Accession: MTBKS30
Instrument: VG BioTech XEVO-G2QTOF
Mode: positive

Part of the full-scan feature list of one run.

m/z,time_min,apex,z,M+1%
122.924,0.82,1.2e3,-,-
206.885,0.82,8.0e2,-,-
383.079,0.98,2.0e2,-,-
381.078,0.99,1.3e3,-,-
76.022,1.09,6.4e1,-,-
179.048,1.11,1.5e2,-,-
144.011,1.12,4.8e1,-,-
308.099,1.15,7.0e1,-,-
308.092,1.16,1.5e2,-,-
162.022,1.20,1.3e2,-,-
179.046,1.22,1.1e2,-,-
308.098,1.31,1.2e2,-,-
233.061,1.36,1.6e2,-,-
308.090,1.37,4.8e2,-,-
144.010,1.37,1.1e2,-,-
84.044,1.37,1.0e2,-,-
181.041,1.37,4.5e1,-,-
179.048,1.39,6.0e2,-,-
162.021,1.39,4.4e2,1,9
130.050,1.39,1.8e2,-,-
116.015,1.39,1.2e2,-,-
142.032,1.40,1.0e2,-,-
233.058,1.41,1.6e2,-,-
76.024,1.41,9.3e1,-,-
291.071,1.41,4.3e1,-,-
116.016,1.41,1.0e2,-,-
309.102,1.41,1.0e2,-,-
76.021,1.42,1.1e2,-,-
119.051,1.74,4.6e1,-,-
136.075,1.75,1.6e2,-,-
136.078,1.75,4.5e1,-,-
132.101,1.87,2.1e2,-,-
86.096,1.88,5.5e2,-,-
145.028,1.99,1.0e2,-,-
117.032,1.99,9.6e1,-,-
164.044,2.01,7.8e1,-,-
89.038,2.02,9.1e1,-,-
120.080,2.29,9.4e2,1,6
166.087,2.29,1.3e2,-,-
103.057,2.31,2.8e1,-,-
517.131,2.47,1.2e2,-,-
163.038,2.48,4.2e2,-,-
273.064,2.48,3.6e2,-,-
518.159,2.48,4.1e1,-,-
297.074,2.48,5.2e1,-,-
227.055,2.49,1.1e2,-,-
111.044,2.49,4.5e1,-,-
90.041,2.68,7.4e1,-,-
117.033,2.68,1.0e3,1,9
107.053,2.68,1.2e2,-,-
107.046,2.68,1.2e2,-,-
163.039,2.69,4.1e3,1,11
145.028,2.69,1.6e3,1,10
135.043,2.70,1.2e3,-,-
89.038,2.70,8.2e2,-,-
77.038,2.70,1.2e2,-,-
79.053,2.71,8.9e1,-,-
146.060,2.81,3.1e2,-,-
118.063,2.81,1.9e2,-,-
611.126,2.90,9.8e1,-,-
774.196,2.91,2.1e2,-,-
466.107,2.92,4.6e2,-,-
129.052,2.92,9.7e1,-,-
449.109,2.92,4.3e1,-,-
612.172,2.93,9.5e1,-,-
465.104,2.94,2.3e3,-,-
467.103,2.94,8.0e1,-,-
629.159,2.94,7.2e1,-,-
303.051,2.94,2.7e3,1,12
773.214,2.94,1.7e3,1,39
774.212,2.94,6.6e2,-,-
129.059,2.94,7.7e1,-,-
611.164,2.94,2.4e2,-,-
466.122,2.94,1.7e2,-,-
612.165,2.96,5.9e1,-,-
612.154,2.96,5.2e1,-,-
449.116,2.97,4.7e1,-,-
466.098,2.97,1.5e2,-,-
466.117,2.97,1.1e2,-,-
611.162,3.04,1.6e3,-,-
287.054,3.05,6.9e3,1,20
449.107,3.05,5.7e3,1,24
757.219,3.05,3.6e3,1,39
596.170,3.05,1.3e2,-,-
289.068,3.05,8.2e1,-,-
612.161,3.06,4.9e2,-,-
595.159,3.06,4.8e2,-,-
129.053,3.06,2.0e2,-,-
433.121,3.06,5.6e1,-,-
85.027,3.06,1.6e2,-,-
759.233,3.07,2.2e2,-,-
85.032,3.07,4.6e1,-,-
289.062,3.12,8.7e1,-,-
85.027,3.12,7.8e1,-,-
287.055,3.16,5.5e3,-,-
449.108,3.16,5.0e3,1,21
757.222,3.16,3.5e3,-,-
595.178,3.16,3.9e2,1,28
595.156,3.16,1.5e2,-,-
611.162,3.17,1.3e3,1,36
759.229,3.17,2.6e2,-,-
89.038,3.21,2.4e2,-,-
145.028,3.22,9.4e2,-,-
177.054,3.22,6.7e2,-,-
117.033,3.22,2.8e2,-,-
177.056,3.26,2.3e2,-,-
209.156,3.39,1.5e2,-,-
209.151,3.40,1.7e2,-,-
95.084,3.46,7.2e1,-,-
149.098,3.46,9.1e1,-,-
207.136,3.47,5.6e1,-,-
189.128,3.47,3.7e1,-,-
123.079,3.47,5.5e1,-,-
197.119,3.53,3.9e1,-,-
86.096,3.53,9.4e2,-,-
236.183,3.54,3.3e2,-,-
87.099,3.54,5.2e1,-,-
235.180,3.55,1.6e3,-,-
771.194,3.74,3.9e1,-,-
933.263,3.77,4.3e2,1,62
317.063,3.83,1.3e2,-,-
933.269,3.84,2.3e2,-,-
85.029,3.89,2.5e2,-,-
449.119,3.90,7.6e1,-,-
130.058,3.90,4.4e1,-,-
303.050,3.93,1.4e4,1,20
611.162,3.93,2.3e3,1,30
465.102,3.93,1.9e3,1,16
85.027,3.93,2.5e2,-,-
147.065,3.93,1.5e2,-,-
145.049,3.93,9.6e1,-,-
449.107,3.93,1.1e2,-,-
129.054,3.94,3.6e2,-,-
612.137,3.95,7.7e1,-,-
450.108,3.96,2.4e1,-,-
147.064,4.09,1.1e2,-,-
449.108,4.10,7.9e2,1,39
595.165,4.10,6.8e2,1,24
85.028,4.10,1.1e2,-,-
127.037,4.10,5.1e1,-,-
287.055,4.11,5.5e3,1,15
71.049,4.11,9.2e1,-,-
595.171,4.12,4.9e2,-,-
451.116,4.13,4.3e1,-,-
433.123,4.17,5.3e1,-,-
129.054,4.20,3.0e2,-,-
85.029,4.20,2.7e2,-,-
97.027,4.20,9.1e1,-,-
433.100,4.20,5.9e1,-,-
287.055,4.21,1.3e4,1,18
449.108,4.21,2.1e3,1,31
595.167,4.21,1.9e3,1,26
147.064,4.22,2.0e2,-,-
451.122,4.23,3.5e1,-,-
595.175,4.28,1.8e2,-,-
133.100,4.37,5.8e1,-,-
135.116,4.54,2.2e2,-,-
175.146,4.54,4.5e1,-,-
609.300,4.60,2.6e2,-,-
608.289,4.61,1.3e3,1,35
590.275,4.61,1.2e3,-,-
422.200,4.61,3.1e2,-,-
169.084,4.61,1.4e2,-,-
415.224,4.61,1.1e2,-,-
592.278,4.61,9.5e1,-,-
283.169,4.63,2.1e2,-,-
169.088,4.63,1.4e2,-,-
263.137,4.63,1.3e2,-,-
404.180,4.64,2.2e2,-,-
173.097,4.64,1.3e2,-,-
591.280,4.64,2.6e2,-,-
572.250,4.64,1.4e2,-,-
720.331,4.69,5.9e1,-,-
737.330,4.70,7.0e2,-,-
739.358,4.70,1.1e2,-,-
265.155,4.71,5.4e1,-,-
738.322,4.71,2.4e2,-,-
719.313,4.71,2.3e2,-,-
251.074,4.71,6.5e1,-,-
95.085,4.86,3.6e1,-,-
119.086,4.87,2.0e2,-,-
109.100,4.87,1.8e2,-,-
211.169,4.87,1.3e3,1,10
459.225,4.87,4.8e2,-,-
193.157,4.87,4.7e2,-,-
175.147,4.88,3.3e2,-,-
175.140,4.88,1.2e2,-,-
121.100,4.88,5.7e1,-,-
135.116,4.89,5.2e2,-,-
607.277,4.99,5.5e1,-,-
420.184,5.00,1.8e2,-,-
122.029,5.00,9.7e1,-,-
606.256,5.00,9.5e1,-,-
737.330,5.10,2.5e2,1,33
609.303,5.24,3.5e2,-,-
125.095,5.24,1.5e2,-,-
123.080,5.24,1.5e2,-,-
171.081,5.24,1.5e2,-,-
155.086,5.24,1.1e2,-,-
608.290,5.25,2.7e3,1,34
422.199,5.25,2.4e3,1,24
590.276,5.25,2.2e3,1,35
122.027,5.25,1.1e3,-,-
169.086,5.25,9.4e2,-,-
301.179,5.25,8.8e2,1,28
283.169,5.25,6.4e2,-,-
265.162,5.25,1.8e2,-,-
266.162,5.25,1.6e2,-,-
404.181,5.26,1.8e2,-,-
592.298,5.26,1.3e2,-,-
173.097,5.27,1.6e2,-,-
124.021,5.27,6.3e1,-,-
284.177,5.29,2.9e1,-,-
301.177,5.36,1.3e2,-,-
719.317,5.37,1.2e3,1,43
251.068,5.37,1.5e2,-,-
591.279,5.37,3.7e1,-,-
737.329,5.38,4.5e3,1,46
217.082,5.38,4.5e2,-,-
122.025,5.38,3.4e2,-,-
551.242,5.38,1.4e2,-,-
721.341,5.38,8.1e1,-,-
590.275,5.39,9.0e1,-,-
721.317,5.40,1.8e2,1,33
130.049,5.40,5.3e1,-,-
415.222,5.40,4.0e1,-,-
299.167,5.52,7.0e1,-,-
503.266,5.53,3.1e2,-,-
125.059,5.53,1.5e2,-,-
169.085,5.54,1.4e3,-,-
584.222,5.54,4.1e2,-,-
125.095,5.54,1.8e2,-,-
123.080,5.60,2.8e2,-,-
397.212,5.74,3.8e1,-,-
147.116,5.77,5.2e1,-,-
568.229,5.78,6.8e2,-,-
125.096,5.78,4.1e2,-,-
549.197,5.78,1.3e2,-,-
265.168,5.78,9.9e1,-,-
513.195,5.78,9.0e1,-,-
251.141,5.78,3.5e1,-,-
433.244,5.79,2.3e2,-,-
381.137,5.79,1.9e2,-,-
169.085,5.81,2.4e3,1,13
123.079,5.81,3.5e2,-,-
247.150,5.81,5.1e1,-,-
567.226,5.84,2.3e3,-,-
151.077,5.84,1.1e2,-,-
107.085,5.84,1.1e2,-,-
570.223,5.84,4.5e1,-,-
531.210,5.87,1.9e2,-,-
283.164,5.87,7.0e1,-,-
171.096,5.87,2.6e1,-,-
532.222,5.88,5.3e1,-,-
151.073,5.89,4.2e1,-,-
451.260,5.89,3.0e1,-,-
265.160,5.90,1.3e2,-,-
433.232,5.90,9.9e1,-,-
569.249,5.94,3.6e1,-,-
169.090,5.99,8.4e1,-,-
123.080,6.02,1.4e2,-,-
125.097,6.23,1.2e2,-,-
435.247,6.52,1.5e2,-,-
423.290,6.71,2.6e2,-,-
123.080,6.89,3.0e2,-,-
125.094,6.89,1.2e2,-,-
469.260,6.90,8.6e3,1,28
169.086,6.90,3.6e3,1,7
433.237,6.90,3.6e3,1,28
265.159,6.90,2.6e3,1,23
451.250,6.90,1.4e3,-,-
415.231,6.90,7.8e2,-,-
302.185,6.90,2.2e2,-,-
281.156,6.90,2.1e2,-,-
283.170,6.92,5.0e3,1,22
453.257,6.92,4.2e1,-,-
433.238,7.23,4.6e2,-,-
415.232,7.23,1.3e2,-,-
263.144,7.23,5.9e1,-,-
288.149,7.23,2.1e1,-,-
237.128,7.25,8.0e1,-,-
263.143,7.38,4.6e1,-,-
435.250,7.40,3.9e2,-,-
211.109,7.41,5.1e1,-,-
121.030,7.46,5.8e1,-,-
497.268,7.57,2.0e2,-,-
318.308,7.88,1.5e2,-,-
169.083,7.97,2.2e2,-,-
111.020,10.72,6.7e1,-,-
249.255,10.87,6.0e1,-,-
267.270,10.88,7.5e1,-,-
109.100,10.91,1.1e2,-,-
622.271,11.11,2.5e3,-,-
624.274,11.12,5.9e1,-,-
561.237,11.14,2.6e2,-,-
533.240,11.18,3.0e2,-,-
447.199,11.18,5.9e1,-,-
533.253,11.19,6.0e2,-,-
593.276,11.19,5.7e3,-,-
142.121,11.29,4.4e2,-,-
111.079,11.30,6.5e1,-,-
433.248,11.39,1.3e2,-,-
462.227,11.39,9.8e1,-,-
607.294,11.40,1.8e4,1,47
547.273,11.40,2.7e3,1,39
434.240,11.40,9.6e1,-,-
432.190,11.40,8.4e1,-,-
487.249,11.40,6.2e1,-,-
461.238,11.41,6.3e2,-,-
575.265,11.41,1.7e2,-,-
431.186,11.41,9.0e1,-,-
461.228,11.44,1.8e2,-,-
785.471,11.62,9.7e2,1,79
111.079,11.75,6.3e1,-,-
84.080,11.78,3.9e1,-,-
142.123,11.95,2.9e2,-,-
101.071,12.14,6.1e1,-,-
84.080,12.29,4.2e1,-,-
111.078,12.50,7.3e1,-,-
103.953,12.61,4.5e1,-,-
84.079,12.69,3.7e1,-,-
97.968,13.56,2.3e1,-,-
97.968,13.92,3.5e1,-,-
97.965,14.38,3.4e1,-,-
97.967,14.69,3.7e1,-,-
